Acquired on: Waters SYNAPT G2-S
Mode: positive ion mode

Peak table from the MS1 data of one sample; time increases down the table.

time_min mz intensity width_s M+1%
0.58 129.015 3.3e4 17 -
0.58 124.037 4.6e3 20 -
0.66 137.071 3.7e4 16 -
0.66 170.093 1.7e4 37 -
0.66 152.022 1.6e4 16 -
0.66 365.105 1.4e4 16 -
0.66 140.069 1.2e4 25 -
0.66 136.049 1.1e4 16 -
0.66 171.149 6.2e3 29 -
0.72 144.103 5.1e6 12 8
0.72 166.084 6.6e4 20 -
0.72 114.067 5.0e4 24 5
0.72 160.097 4.5e4 20 -
0.72 182.058 3.2e4 24 -
0.72 141.066 2.9e4 12 -
0.72 212.103 2.0e4 17 -
0.72 138.055 1.5e4 20 -
0.72 132.077 8.5e3 16 -
0.72 349.110 7.6e3 12 -
0.72 164.921 4.2e3 16 -
0.72 244.079 3.8e3 12 -
0.78 217.155 7.5e4 24 -
0.78 112.051 2.4e4 29 -
0.78 269.074 1.9e4 12 -
0.78 158.118 1.8e4 12 -
0.78 100.076 1.7e4 16 -
0.78 142.087 1.7e4 17 -
0.78 126.092 1.5e4 24 -
0.78 153.066 1.3e4 20 -
0.78 128.071 5.7e3 25 -
0.78 156.077 5.6e3 16 -
0.78 173.092 5.3e3 16 -
0.78 101.060 5.0e3 20 -
0.78 277.091 4.6e3 16 -
0.78 130.086 4.1e3 20 -
0.78 231.097 3.6e3 17 -
0.86 137.046 1.2e4 13 -
0.86 252.972 7.9e3 20 -
0.86 157.074 5.8e3 13 -
0.92 215.016 1.6e5 17 6
0.92 236.998 2.7e4 20 6
0.92 393.982 8.1e3 12 -
0.92 423.008 7.3e3 12 -
0.92 153.041 5.3e3 12 -
0.92 144.066 5.2e3 17 -
0.92 226.068 4.7e3 12 -
0.92 230.990 4.5e3 17 -
0.92 132.988 4.5e3 20 -
0.92 313.064 3.9e3 17 -
1.00 262.128 2.8e4 13 11
1.00 231.145 1.4e4 13 -
1.00 240.109 9.1e3 21 -
1.00 184.058 8.0e3 16 -
1.00 187.180 7.8e3 16 -
1.00 312.116 7.2e3 16 15
1.00 290.134 6.0e3 16 -
1.00 248.149 4.8e3 25 -
1.00 201.956 3.8e3 16 -
1.00 110.035 3.5e3 20 -
1.06 146.081 3.4e4 16 -
1.06 167.057 1.9e4 20 -
1.06 152.032 9.7e3 25 -
1.06 130.050 9.7e3 20 -
1.06 235.119 9.1e3 25 -
1.06 215.139 7.7e3 16 -
1.06 123.044 6.9e3 12 -
1.06 230.186 6.7e3 20 -
1.06 407.115 6.5e3 16 -
1.06 212.053 5.2e3 20 -
1.06 147.045 4.4e3 25 -
1.14 262.038 1.9e4 12 -
1.14 216.033 1.8e4 12 -
1.14 344.059 1.5e4 15 13
1.14 136.076 1.5e4 15 -
1.14 160.108 1.5e4 15 -
1.14 284.019 1.3e4 12 -
1.14 182.081 8.3e3 15 -
1.14 165.055 7.8e3 15 -
1.14 139.003 7.1e3 25 9
1.14 204.063 6.7e3 15 -
1.14 119.050 6.3e3 15 -
1.14 306.002 5.5e3 12 -
1.14 204.135 4.9e3 15 -
1.14 268.970 3.6e3 12 -
1.14 383.095 3.5e3 25 -
1.20 241.155 6.2e4 31 13
1.20 231.084 1.7e4 16 6
1.20 185.067 6.1e3 16 -
1.20 112.051 5.4e3 20 -
1.25 367.149 5.5e4 20 17
1.25 245.161 2.1e4 15 -
1.25 389.131 9.4e3 15 19
1.25 247.107 5.3e3 15 -
1.25 159.149 3.8e3 12 -
1.33 326.087 2.9e4 13 -
1.33 136.040 2.4e4 16 -
1.33 247.129 2.1e4 16 -
1.33 151.062 1.6e4 16 -
1.33 330.059 1.1e4 13 -
1.33 118.087 9.7e3 20 -
